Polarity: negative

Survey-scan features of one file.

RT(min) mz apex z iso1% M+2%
15.16 263.169 6.2e1 - - -
15.16 162.839 3.9e1 - - -
15.16 885.675 2.3e1 - - -
15.16 493.120 1.6e1 - - -
15.18 573.444 4.8e1 - - -
15.18 199.853 3.2e1 - - -
15.18 859.622 2.9e1 - - -
15.19 481.334 4.6e1 - - -
15.19 316.742 2.4e1 - - -
15.20 396.265 3.8e1 - - -
15.20 527.451 2.2e1 - - -
15.20 486.286 1.9e1 - - -
15.20 117.926 4.8e1 - - -
15.20 789.554 2.1e1 - - -
15.20 113.931 1.7e1 - - -
15.21 407.266 4.1e1 - - -
15.21 326.180 2.5e1 - - -
15.22 572.432 9.0e1 - - -
15.22 836.411 1.8e1 - - -
15.22 507.364 1.6e1 - - -
15.23 655.518 3.3e1 - - -
15.23 569.400 2.2e1 - - -
15.23 397.249 1.7e1 - - -
15.24 915.655 2.6e1 - - -
15.24 707.550 2.3e1 - - -
15.24 144.922 1.5e1 - - -
15.25 168.837 9.0e1 - - -
15.25 697.503 6.9e1 - - -
15.25 174.831 5.6e1 - - -
15.25 843.582 2.9e1 - - -
15.25 112.986 2.7e1 - - -
15.25 277.149 1.6e1 - - -
15.25 832.641 5.8e1 - - -
15.25 496.106 3.1e1 - - -
15.25 195.813 2.7e1 - - -
15.25 714.505 1.6e1 - - -
15.26 669.510 8.0e1 - - -
15.26 846.618 5.1e1 - - -
15.26 101.934 2.1e1 - - -
15.26 723.567 1.9e1 - - -
